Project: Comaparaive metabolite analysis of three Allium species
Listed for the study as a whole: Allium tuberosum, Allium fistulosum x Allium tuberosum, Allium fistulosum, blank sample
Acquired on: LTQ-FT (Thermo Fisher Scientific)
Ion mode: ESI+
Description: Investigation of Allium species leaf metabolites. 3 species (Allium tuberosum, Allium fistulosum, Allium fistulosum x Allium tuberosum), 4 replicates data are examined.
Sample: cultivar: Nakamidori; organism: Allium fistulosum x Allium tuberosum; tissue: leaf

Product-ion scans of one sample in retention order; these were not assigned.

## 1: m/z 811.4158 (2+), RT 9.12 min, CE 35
666.086; 11%
680.072; 49%
681.029; 10%
722.697; 14%
736.618; 100%
737.563; 16%
788.089; 16%
793.191; 9%
801.660; 6%
1065.497; 7%
1164.567; 15%
1165.574; 9%
1221.575; 5%
1222.571; 5%

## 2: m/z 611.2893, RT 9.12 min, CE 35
195.131; 14%
196.125; 8%
366.190; 14%
369.242; 11%
397.305; 38%
398.273; 100%
399.372; 21%
436.169; 7%
437.129; 13%
448.205; 38%
449.218; 98%
450.223; 25%
578.296; 34%
579.339; 8%

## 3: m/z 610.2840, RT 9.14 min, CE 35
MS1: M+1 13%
195.079; 14%
236.131; 7%
365.222; 11%
366.267; 5%
368.098; 9%
397.218; 96%
398.231; 24%
434.260; 3%
436.226; 13%
448.158; 100%
449.281; 27%
577.254; 22%
578.277; 10%
592.369; 5%

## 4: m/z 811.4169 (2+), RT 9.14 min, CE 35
666.081; 13%
680.104; 42%
681.021; 10%
722.404; 8%
723.015; 11%
736.600; 100%
737.622; 23%
788.163; 14%
793.620; 8%
1065.448; 8%
1164.504; 13%
1165.527; 9%
1221.552; 6%
1222.565; 5%

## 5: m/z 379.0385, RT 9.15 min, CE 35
310.004; 31%
310.968; 100%
361.001; 2%

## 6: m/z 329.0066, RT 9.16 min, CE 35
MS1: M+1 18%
175.102; 25%
213.108; 17%
239.019; 14%
251.024; 68%
252.972; 100%
268.829; 27%
283.056; 57%
285.171; 34%
286.272; 20%
287.971; 85%
300.851; 14%
305.928; 14%
310.319; 17%
311.062; 36%

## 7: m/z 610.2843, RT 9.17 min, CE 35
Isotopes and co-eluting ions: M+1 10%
195.060; 16%
236.135; 7%
365.202; 12%
366.235; 5%
368.236; 11%
369.264; 4%
397.295; 100%
398.327; 34%
436.140; 15%
437.245; 4%
448.212; 100%
449.199; 30%
577.293; 22%
578.290; 12%

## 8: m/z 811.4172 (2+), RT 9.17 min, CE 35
665.780; 9%
666.523; 10%
680.077; 47%
680.975; 10%
722.363; 6%
723.032; 9%
736.577; 100%
737.484; 17%
788.085; 20%
793.253; 6%
801.696; 7%
1065.558; 6%
1164.530; 17%
1165.568; 10%

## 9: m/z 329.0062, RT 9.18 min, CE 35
174.917; 13%
176.945; 18%
187.205; 13%
238.918; 13%
250.923; 51%
252.957; 91%
267.014; 10%
269.020; 17%
283.137; 47%
284.991; 32%
286.246; 22%
287.851; 100%
300.724; 18%
311.087; 28%

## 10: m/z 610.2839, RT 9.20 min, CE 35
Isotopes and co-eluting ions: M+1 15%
195.074; 17%
236.202; 10%
365.206; 13%
366.263; 6%
368.124; 10%
369.171; 4%
397.221; 100%
398.219; 29%
436.204; 12%
448.206; 97%
449.264; 27%
577.268; 22%
578.360; 9%
592.375; 4%

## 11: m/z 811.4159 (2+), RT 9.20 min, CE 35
665.875; 8%
666.543; 7%
680.100; 46%
681.057; 7%
722.346; 5%
723.089; 10%
736.574; 100%
737.520; 11%
788.118; 20%
793.620; 8%
801.678; 6%
1065.453; 7%
1164.586; 16%
1165.620; 9%

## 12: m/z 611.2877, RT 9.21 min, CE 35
195.070; 14%
365.191; 7%
366.163; 11%
369.200; 8%
397.278; 44%
398.279; 100%
399.327; 16%
436.352; 9%
437.179; 16%
448.161; 42%
449.197; 99%
450.286; 18%
578.252; 33%
579.340; 9%

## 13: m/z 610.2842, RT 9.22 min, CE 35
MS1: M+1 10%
195.137; 14%
236.176; 7%
365.208; 11%
366.280; 5%
368.119; 11%
397.211; 100%
398.198; 25%
434.249; 3%
436.268; 13%
437.202; 3%
448.202; 96%
449.307; 26%
577.243; 18%
578.302; 9%

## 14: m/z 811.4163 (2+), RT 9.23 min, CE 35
665.845; 9%
666.525; 8%
680.075; 49%
680.963; 8%
722.716; 12%
736.595; 100%
737.574; 19%
787.878; 10%
788.590; 12%
793.138; 8%
801.797; 10%
1065.472; 8%
1164.487; 17%
1165.494; 10%

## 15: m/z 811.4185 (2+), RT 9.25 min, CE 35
665.801; 9%
666.525; 11%
679.833; 39%
680.518; 54%
722.552; 26%
736.322; 87%
737.037; 100%
788.069; 33%
793.116; 15%
801.668; 11%
1065.484; 13%
1164.530; 30%
1165.515; 15%
1221.557; 11%

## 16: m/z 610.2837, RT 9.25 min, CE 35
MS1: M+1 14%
195.149; 16%
236.208; 6%
365.262; 11%
366.343; 5%
368.145; 12%
397.240; 98%
398.252; 25%
436.206; 14%
437.120; 3%
448.191; 100%
449.201; 27%
577.275; 20%
578.355; 9%
592.251; 4%

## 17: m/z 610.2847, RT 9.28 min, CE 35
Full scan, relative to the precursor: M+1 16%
195.182; 14%
236.228; 8%
365.220; 12%
366.255; 5%
368.216; 12%
397.238; 100%
398.281; 24%
434.278; 3%
436.160; 12%
437.208; 3%
448.133; 96%
449.189; 25%
577.270; 21%
578.398; 8%

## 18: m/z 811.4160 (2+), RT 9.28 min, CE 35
665.727; 7%
666.509; 7%
680.099; 43%
680.981; 9%
722.609; 10%
736.560; 100%
737.530; 20%
787.850; 11%
788.579; 12%
793.214; 7%
1065.464; 6%
1164.565; 15%
1165.553; 10%
1221.517; 7%

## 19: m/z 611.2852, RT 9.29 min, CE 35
195.134; 14%
366.239; 11%
368.223; 7%
369.211; 8%
397.240; 40%
398.242; 91%
399.238; 19%
436.303; 8%
437.170; 11%
448.173; 42%
449.204; 100%
450.271; 26%
578.276; 28%
579.329; 8%

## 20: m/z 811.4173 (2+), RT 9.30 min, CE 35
665.781; 8%
666.514; 10%
680.069; 49%
681.051; 8%
722.370; 6%
736.601; 100%
737.539; 15%
787.817; 10%
788.564; 12%
793.204; 7%
1065.446; 7%
1164.487; 17%
1165.526; 9%
1221.615; 7%

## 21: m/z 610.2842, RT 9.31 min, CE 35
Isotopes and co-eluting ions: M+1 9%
195.054; 14%
224.241; 3%
236.129; 8%
365.190; 12%
366.215; 4%
368.157; 10%
397.301; 100%
398.274; 29%
436.164; 15%
437.152; 3%
448.201; 100%
449.227; 25%
577.282; 23%
578.236; 11%

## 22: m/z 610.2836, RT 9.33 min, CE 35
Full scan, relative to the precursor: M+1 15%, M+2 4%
195.073; 14%
236.110; 8%
365.239; 12%
366.269; 5%
368.184; 11%
397.239; 100%
398.236; 23%
434.276; 3%
436.163; 14%
448.214; 99%
449.245; 21%
577.279; 23%
578.384; 9%
592.294; 4%

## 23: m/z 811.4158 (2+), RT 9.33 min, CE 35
666.114; 13%
679.812; 24%
680.422; 23%
681.086; 10%
722.656; 14%
736.556; 100%
737.501; 22%
788.094; 17%
793.205; 6%
801.737; 6%
1065.482; 9%
1164.530; 15%
1165.547; 10%
1221.551; 6%

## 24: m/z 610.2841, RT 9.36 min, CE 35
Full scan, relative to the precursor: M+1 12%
195.094; 14%
236.186; 5%
365.220; 11%
366.224; 5%
368.198; 10%
397.214; 100%
398.251; 24%
434.247; 4%
436.123; 14%
448.192; 94%
449.271; 23%
577.329; 21%
578.309; 6%
592.316; 3%

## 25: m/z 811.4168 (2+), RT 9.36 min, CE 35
666.072; 14%
679.794; 24%
680.531; 29%
722.404; 6%
723.059; 8%
736.575; 100%
737.483; 17%
788.109; 17%
793.175; 7%
801.763; 8%
1065.529; 8%
1164.592; 16%
1165.527; 10%
1221.608; 7%

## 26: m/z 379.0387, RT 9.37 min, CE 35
309.956; 36%
310.952; 100%
360.954; 2%

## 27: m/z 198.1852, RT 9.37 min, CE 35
72.095; 15%
100.127; 24%
107.047; 55%
111.121; 31%
121.156; 43%
128.153; 20%
135.162; 18%
139.057; 14%
152.114; 14%
156.051; 13%
157.103; 15%
163.043; 19%
170.113; 21%
180.046; 100%

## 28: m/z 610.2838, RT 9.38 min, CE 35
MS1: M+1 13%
195.155; 15%
236.103; 8%
365.214; 11%
366.274; 4%
368.161; 10%
397.213; 96%
398.223; 26%
434.177; 3%
436.130; 14%
448.196; 100%
449.232; 21%
577.274; 25%
578.300; 8%
592.355; 3%

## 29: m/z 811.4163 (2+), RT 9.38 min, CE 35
666.058; 19%
679.851; 46%
680.591; 49%
722.658; 22%
736.369; 100%
737.166; 92%
788.115; 27%
793.224; 15%
801.658; 9%
994.450; 6%
1065.505; 11%
1164.539; 22%
1165.531; 15%
1221.615; 12%

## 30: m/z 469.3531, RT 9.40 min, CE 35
333.225; 10%
335.050; 13%
336.011; 9%
363.038; 12%
378.881; 16%
406.938; 12%
408.444; 10%
422.900; 20%
424.932; 14%
428.294; 9%
436.970; 10%
441.984; 17%
450.877; 100%
453.030; 18%

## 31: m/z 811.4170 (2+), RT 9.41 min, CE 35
666.092; 11%
680.065; 45%
680.982; 9%
722.356; 6%
723.086; 7%
736.605; 100%
737.529; 12%
787.820; 10%
788.568; 9%
793.189; 6%
801.745; 7%
1164.485; 16%
1165.533; 8%
1221.578; 6%

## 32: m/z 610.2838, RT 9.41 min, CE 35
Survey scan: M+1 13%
195.035; 13%
236.190; 7%
365.223; 10%
366.305; 4%
368.278; 9%
397.272; 92%
398.292; 26%
436.271; 13%
448.186; 100%
449.200; 24%
577.273; 20%
578.292; 9%
591.214; 3%
592.376; 3%

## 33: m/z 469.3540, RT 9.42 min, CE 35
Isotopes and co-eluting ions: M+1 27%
261.817; 13%
293.196; 29%
335.021; 14%
340.277; 15%
350.828; 17%
378.976; 29%
401.832; 17%
407.041; 16%
423.052; 59%
425.243; 24%
433.058; 16%
437.073; 16%
451.047; 100%
453.159; 19%

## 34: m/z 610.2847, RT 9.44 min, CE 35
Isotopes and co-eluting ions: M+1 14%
195.077; 14%
236.094; 6%
365.207; 12%
366.216; 4%
368.244; 7%
397.211; 95%
398.224; 26%
436.134; 15%
437.112; 4%
448.155; 100%
449.253; 25%
577.322; 22%
578.266; 8%
592.310; 3%

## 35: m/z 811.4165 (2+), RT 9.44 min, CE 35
665.821; 9%
680.078; 54%
680.983; 10%
722.405; 9%
723.123; 7%
736.603; 100%
737.516; 19%
787.852; 10%
788.466; 8%
793.104; 10%
1065.432; 8%
1164.466; 16%
1165.516; 11%
1221.592; 7%

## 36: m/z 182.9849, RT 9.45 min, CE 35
142.041; 100%
159.874; 1%
165.023; 1%

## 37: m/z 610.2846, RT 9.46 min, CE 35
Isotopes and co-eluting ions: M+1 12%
195.097; 16%
236.210; 7%
365.222; 10%
366.214; 5%
368.206; 12%
397.211; 100%
398.226; 27%
434.155; 4%
436.126; 14%
448.192; 98%
449.275; 28%
577.310; 24%
578.266; 11%
592.224; 5%

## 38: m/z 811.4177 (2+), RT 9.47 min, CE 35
665.810; 8%
666.524; 6%
680.122; 45%
681.000; 8%
722.607; 12%
736.594; 100%
737.545; 14%
787.823; 12%
788.595; 10%
793.155; 7%
1065.514; 6%
1164.538; 15%
1165.529; 9%
1221.522; 6%

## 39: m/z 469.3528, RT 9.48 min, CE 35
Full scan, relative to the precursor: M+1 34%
307.003; 13%
323.048; 10%
335.248; 11%
381.131; 10%
401.667; 11%
422.449; 10%
423.328; 18%
424.131; 13%
437.069; 11%
441.120; 12%
445.856; 9%
450.914; 100%
451.947; 33%
460.701; 10%

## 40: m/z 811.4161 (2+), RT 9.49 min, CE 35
665.876; 13%
666.548; 12%
680.104; 78%
681.026; 12%
722.675; 22%
736.301; 100%
736.914; 82%
737.534; 24%
788.107; 34%
793.277; 14%
1065.457; 12%
1164.529; 27%
1165.532; 16%
1221.550; 12%

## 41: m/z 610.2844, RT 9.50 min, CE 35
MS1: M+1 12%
195.122; 13%
236.166; 7%
365.216; 10%
366.305; 4%
368.192; 11%
397.222; 91%
398.203; 35%
436.113; 15%
437.141; 5%
448.186; 100%
449.164; 34%
577.332; 22%
578.389; 13%
592.321; 4%

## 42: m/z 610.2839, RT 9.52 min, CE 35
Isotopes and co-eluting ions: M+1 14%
195.177; 15%
236.106; 5%
365.232; 11%
366.221; 4%
368.236; 12%
397.249; 97%
398.250; 25%
434.221; 4%
436.157; 12%
437.250; 4%
448.168; 100%
449.275; 21%
577.316; 23%
578.331; 9%

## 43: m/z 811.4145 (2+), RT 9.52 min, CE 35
665.804; 8%
666.634; 8%
680.071; 58%
680.998; 10%
722.652; 16%
736.599; 100%
737.481; 21%
788.074; 20%
793.102; 9%
801.716; 7%
1065.493; 5%
1164.499; 18%
1165.559; 12%
1222.506; 6%

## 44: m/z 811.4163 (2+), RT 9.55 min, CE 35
666.069; 22%
680.104; 75%
680.972; 12%
722.381; 10%
723.079; 12%
736.420; 100%
737.053; 79%
787.825; 14%
788.543; 20%
793.160; 11%
1065.562; 13%
1164.519; 24%
1165.557; 15%
1221.576; 10%

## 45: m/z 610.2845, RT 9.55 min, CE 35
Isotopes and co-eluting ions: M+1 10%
195.123; 14%
224.225; 3%
236.163; 7%
365.257; 11%
366.276; 4%
368.189; 9%
397.256; 100%
398.358; 21%
436.243; 11%
448.211; 96%
449.236; 23%
577.227; 23%
578.243; 9%
592.298; 4%

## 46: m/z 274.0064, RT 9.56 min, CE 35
175.183; 15%
185.151; 9%
186.000; 9%
189.183; 12%
211.974; 30%
218.088; 16%
228.076; 55%
229.947; 20%
231.035; 12%
232.017; 19%
233.020; 42%
246.147; 100%
256.021; 89%
259.070; 19%

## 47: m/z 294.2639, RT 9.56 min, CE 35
173.074; 2%
204.079; 3%
205.913; 2%
248.224; 10%
249.062; 100%
249.994; 7%
251.164; 5%
253.067; 3%
264.054; 5%
266.022; 2%
267.071; 2%
276.012; 5%
277.104; 4%
279.082; 4%

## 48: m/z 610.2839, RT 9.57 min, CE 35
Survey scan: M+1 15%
195.181; 14%
236.146; 8%
365.226; 12%
366.170; 5%
368.206; 9%
397.213; 97%
398.245; 25%
436.127; 13%
437.141; 3%
448.182; 100%
449.207; 20%
577.254; 24%
578.303; 7%
592.221; 3%

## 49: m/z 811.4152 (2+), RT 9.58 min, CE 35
666.050; 23%
680.082; 66%
680.945; 15%
722.634; 19%
736.306; 83%
737.083; 100%
788.098; 25%
793.297; 9%
801.705; 10%
1065.473; 12%
1164.548; 26%
1165.564; 18%
1221.604; 10%
1222.626; 9%

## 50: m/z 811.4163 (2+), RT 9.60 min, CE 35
665.990; 12%
680.056; 39%
681.026; 10%
722.685; 12%
728.130; 6%
736.550; 100%
737.493; 20%
788.115; 18%
793.540; 8%
801.777; 5%
1065.456; 6%
1164.604; 17%
1165.579; 9%
1221.558; 6%

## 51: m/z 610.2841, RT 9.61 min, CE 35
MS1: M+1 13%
174.178; 3%
195.068; 16%
236.113; 8%
365.216; 11%
366.230; 3%
368.178; 10%
397.222; 95%
398.319; 30%
436.099; 14%
437.171; 4%
448.163; 100%
449.242; 27%
577.231; 24%
578.325; 7%

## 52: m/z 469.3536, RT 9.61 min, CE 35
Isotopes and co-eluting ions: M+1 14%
293.123; 18%
296.833; 19%
362.921; 22%
371.148; 31%
394.150; 25%
402.455; 22%
422.996; 60%
425.147; 19%
427.992; 51%
437.008; 17%
450.867; 100%
452.058; 16%
453.185; 50%
456.057; 20%

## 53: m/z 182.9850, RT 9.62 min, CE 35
141.955; 100%
159.802; 2%
165.016; 2%
166.154; 2%

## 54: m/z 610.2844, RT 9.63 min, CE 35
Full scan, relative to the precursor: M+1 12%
174.150; 3%
195.086; 15%
236.137; 7%
365.265; 11%
366.345; 4%
368.203; 11%
397.298; 100%
398.299; 22%
436.283; 13%
448.214; 98%
449.305; 23%
577.285; 23%
578.305; 9%
592.276; 3%

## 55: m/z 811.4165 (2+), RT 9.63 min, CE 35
665.798; 10%
680.079; 79%
681.099; 10%
722.637; 19%
736.410; 100%
737.037; 81%
787.847; 16%
788.720; 20%
793.198; 11%
801.691; 9%
1065.479; 13%
1164.563; 26%
1165.519; 17%
1221.517; 11%

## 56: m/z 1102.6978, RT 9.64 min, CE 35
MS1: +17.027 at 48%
485.356; 15%
486.284; 19%
607.152; 9%
608.364; 8%
647.329; 31%
648.320; 50%
665.266; 93%
666.270; 100%
892.707; 13%
971.430; 7%
989.332; 8%
1043.471; 8%
1044.431; 26%
1084.651; 34%

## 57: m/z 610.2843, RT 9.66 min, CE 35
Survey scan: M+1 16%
195.083; 15%
236.189; 7%
365.223; 13%
366.295; 4%
368.187; 12%
369.305; 3%
397.257; 97%
398.285; 27%
436.179; 13%
437.269; 4%
448.196; 100%
449.219; 24%
577.280; 22%
578.371; 10%

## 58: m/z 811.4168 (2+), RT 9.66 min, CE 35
665.869; 12%
666.583; 12%
679.854; 49%
680.523; 41%
722.694; 18%
736.303; 100%
736.918; 80%
737.540; 24%
788.134; 30%
793.167; 13%
801.658; 13%
1065.482; 12%
1164.556; 28%
1165.560; 17%

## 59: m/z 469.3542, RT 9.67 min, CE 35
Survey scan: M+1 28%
293.112; 19%
307.149; 13%
320.993; 17%
334.954; 29%
338.070; 13%
351.191; 17%
377.138; 16%
389.033; 14%
409.088; 22%
422.962; 55%
441.923; 13%
450.927; 100%
453.098; 33%
454.027; 17%

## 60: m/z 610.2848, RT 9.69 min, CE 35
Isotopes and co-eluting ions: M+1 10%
195.115; 15%
236.138; 6%
365.218; 10%
366.133; 5%
368.177; 9%
397.198; 95%
398.322; 24%
436.213; 11%
437.248; 4%
448.174; 100%
449.308; 22%
577.259; 21%
578.274; 8%
592.234; 4%

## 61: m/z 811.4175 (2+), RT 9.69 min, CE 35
666.073; 21%
680.049; 82%
680.975; 17%
722.642; 25%
727.869; 9%
736.326; 97%
737.012; 100%
788.113; 28%
793.614; 15%
801.656; 10%
1065.482; 12%
1164.563; 27%
1165.588; 18%
1221.514; 10%

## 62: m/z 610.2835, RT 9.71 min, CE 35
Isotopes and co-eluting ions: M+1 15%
195.128; 13%
236.176; 5%
365.229; 9%
366.254; 7%
368.137; 10%
397.214; 97%
398.229; 29%
436.139; 16%
437.139; 3%
448.191; 100%
449.211; 24%
577.305; 20%
578.303; 8%
592.425; 4%

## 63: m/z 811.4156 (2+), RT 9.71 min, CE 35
666.543; 8%
679.845; 31%
680.612; 30%
722.384; 7%
723.109; 8%
736.573; 100%
737.505; 17%
788.121; 19%
788.984; 6%
793.295; 7%
801.664; 6%
1065.551; 8%
1164.530; 17%
1165.539; 10%

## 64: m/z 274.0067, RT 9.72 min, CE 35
149.069; 11%
185.180; 11%
202.187; 18%
209.998; 15%
211.841; 36%
214.135; 11%
228.086; 43%
230.179; 35%
232.269; 11%
232.967; 39%
246.104; 83%
256.049; 100%
257.136; 10%
259.117; 22%

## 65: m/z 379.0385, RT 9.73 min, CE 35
309.955; 30%
310.946; 100%
361.010; 1%

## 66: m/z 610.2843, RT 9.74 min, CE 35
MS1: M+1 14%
195.084; 15%
236.141; 7%
365.278; 12%
366.380; 3%
368.200; 12%
397.273; 97%
398.306; 23%
436.215; 14%
437.276; 4%
448.205; 100%
449.237; 22%
577.260; 25%
578.301; 7%
592.252; 4%

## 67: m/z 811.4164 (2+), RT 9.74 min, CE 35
665.839; 8%
666.509; 9%
679.801; 28%
680.538; 29%
722.739; 13%
736.598; 100%
737.503; 15%
788.106; 18%
793.289; 9%
801.809; 6%
1065.495; 8%
1164.466; 14%
1165.485; 11%
1221.559; 7%

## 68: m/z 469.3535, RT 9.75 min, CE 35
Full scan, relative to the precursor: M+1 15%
335.119; 36%
362.934; 41%
365.017; 22%
367.096; 27%
378.932; 29%
404.701; 39%
422.918; 49%
423.861; 28%
425.217; 23%
437.094; 30%
445.767; 30%
451.029; 100%
453.035; 25%
453.812; 21%

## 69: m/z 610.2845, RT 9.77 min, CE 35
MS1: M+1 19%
195.122; 11%
236.205; 6%
365.203; 12%
366.187; 4%
368.152; 12%
397.206; 96%
398.290; 28%
436.233; 13%
437.270; 3%
448.181; 100%
449.183; 24%
577.299; 21%
578.374; 8%
592.383; 3%

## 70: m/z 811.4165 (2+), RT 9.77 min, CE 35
665.778; 9%
666.502; 8%
679.824; 25%
680.531; 34%
722.582; 14%
736.612; 100%
737.410; 19%
788.110; 19%
793.592; 9%
801.746; 7%
1065.544; 8%
1164.531; 18%
1165.575; 11%
1221.546; 9%

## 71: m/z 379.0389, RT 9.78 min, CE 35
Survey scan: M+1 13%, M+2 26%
309.988; 31%
310.942; 100%
361.023; 2%

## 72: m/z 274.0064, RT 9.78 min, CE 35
191.179; 11%
202.206; 21%
203.136; 20%
212.220; 26%
217.216; 24%
228.160; 77%
230.101; 12%
232.245; 15%
233.113; 30%
246.076; 53%
255.152; 45%
256.047; 100%
257.148; 18%
258.953; 12%

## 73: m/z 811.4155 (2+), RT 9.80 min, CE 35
665.842; 8%
666.597; 8%
679.796; 25%
680.512; 29%
722.367; 7%
723.108; 8%
736.576; 100%
737.466; 18%
788.105; 17%
793.176; 6%
1065.479; 7%
1164.531; 16%
1165.531; 8%
1221.587; 7%

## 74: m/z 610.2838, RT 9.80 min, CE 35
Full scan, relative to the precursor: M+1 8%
195.187; 16%
236.213; 9%
365.250; 11%
366.240; 5%
368.238; 12%
397.212; 99%
398.314; 25%
434.271; 4%
436.188; 15%
437.281; 3%
448.213; 100%
449.265; 27%
577.237; 24%
578.286; 8%

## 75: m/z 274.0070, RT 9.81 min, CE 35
163.166; 12%
202.160; 15%
203.107; 11%
212.105; 25%
217.165; 20%
227.989; 100%
229.824; 36%
232.285; 11%
233.045; 20%
243.850; 18%
246.107; 54%
255.267; 36%
256.139; 70%
258.964; 21%

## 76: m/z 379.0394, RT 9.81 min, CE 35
310.007; 34%
310.987; 100%
361.082; 1%

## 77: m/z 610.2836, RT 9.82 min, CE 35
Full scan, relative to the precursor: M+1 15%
195.098; 15%
236.125; 8%
365.239; 14%
366.218; 6%
368.161; 11%
397.251; 91%
398.335; 32%
436.198; 15%
437.255; 3%
448.218; 100%
449.229; 26%
577.318; 24%
578.369; 13%
592.359; 3%

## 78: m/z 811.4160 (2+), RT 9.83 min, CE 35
666.078; 23%
680.128; 75%
681.109; 12%
722.671; 24%
736.317; 85%
737.020; 100%
788.120; 28%
789.014; 9%
793.075; 11%
801.745; 10%
1065.458; 12%
1164.455; 26%
1165.547; 18%
1221.598; 9%

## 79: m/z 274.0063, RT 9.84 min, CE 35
135.178; 13%
161.198; 13%
163.111; 14%
186.113; 14%
210.189; 15%
212.194; 16%
217.275; 24%
227.971; 59%
231.958; 23%
232.985; 14%
245.252; 17%
246.206; 85%
256.125; 100%
259.036; 21%

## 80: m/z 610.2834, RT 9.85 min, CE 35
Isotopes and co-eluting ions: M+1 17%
174.087; 4%
195.154; 13%
236.116; 8%
365.288; 14%
368.139; 13%
397.269; 95%
398.342; 28%
435.682; 4%
436.310; 13%
437.234; 4%
448.193; 100%
449.310; 34%
577.255; 20%
578.289; 11%

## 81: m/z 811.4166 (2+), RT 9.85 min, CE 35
666.046; 12%
679.849; 26%
680.515; 29%
722.654; 12%
736.600; 100%
737.520; 16%
788.111; 20%
793.452; 10%
801.695; 6%
1065.456; 6%
1164.490; 13%
1165.510; 10%
1221.549; 6%
1222.565; 4%

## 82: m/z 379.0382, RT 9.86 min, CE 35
309.959; 33%
310.951; 100%

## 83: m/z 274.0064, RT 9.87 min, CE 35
157.165; 12%
202.114; 17%
203.206; 14%
210.040; 13%
212.100; 35%
228.173; 75%
230.152; 47%
233.147; 30%
244.015; 12%
246.047; 86%
248.187; 13%
255.291; 34%
256.179; 100%
257.997; 17%

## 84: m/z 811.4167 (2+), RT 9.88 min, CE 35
666.050; 16%
679.883; 47%
680.570; 46%
722.678; 17%
736.391; 100%
737.060; 82%
788.075; 28%
788.937; 9%
793.206; 11%
801.774; 13%
1065.530; 12%
1164.532; 22%
1165.510; 17%
1221.569; 10%

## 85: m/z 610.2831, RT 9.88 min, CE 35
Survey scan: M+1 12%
195.033; 14%
236.207; 7%
365.291; 11%
366.303; 4%
368.129; 9%
397.274; 100%
398.263; 24%
436.168; 15%
437.220; 4%
448.202; 99%
449.231; 25%
577.237; 20%
578.337; 9%
592.259; 4%

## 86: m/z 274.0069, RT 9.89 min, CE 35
158.027; 5%
163.022; 5%
168.110; 6%
212.238; 12%
214.047; 10%
228.132; 55%
230.163; 28%
232.004; 12%
233.079; 22%
238.032; 6%
246.060; 62%
255.208; 5%
255.976; 100%
264.904; 12%

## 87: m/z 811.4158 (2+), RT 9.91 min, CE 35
665.775; 7%
666.599; 7%
680.065; 57%
681.026; 12%
722.524; 12%
736.592; 100%
737.538; 21%
788.055; 19%
793.155; 9%
801.703; 8%
1065.483; 7%
1164.534; 17%
1165.569; 10%
1221.573; 7%

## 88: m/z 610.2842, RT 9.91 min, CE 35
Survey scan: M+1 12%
195.133; 14%
236.133; 7%
365.242; 10%
366.304; 4%
368.203; 10%
397.202; 100%
398.232; 28%
436.131; 17%
437.177; 4%
448.193; 99%
449.307; 24%
577.310; 25%
578.356; 9%
592.354; 4%

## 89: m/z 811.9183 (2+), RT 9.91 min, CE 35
666.539; 13%
680.285; 41%
681.016; 21%
723.132; 11%
728.084; 7%
736.860; 100%
737.559; 37%
788.548; 24%
793.674; 10%
802.203; 8%
1164.634; 8%
1165.612; 19%
1166.608; 8%
1222.586; 7%

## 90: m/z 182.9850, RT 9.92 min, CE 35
137.052; 2%
141.969; 100%
165.051; 5%
166.056; 4%

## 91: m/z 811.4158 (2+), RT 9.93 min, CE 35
666.079; 21%
680.088; 86%
680.973; 16%
722.573; 19%
736.395; 100%
737.049; 83%
787.814; 15%
788.579; 23%
793.235; 10%
801.710; 11%
1065.450; 10%
1164.504; 29%
1165.479; 16%
1221.520; 12%
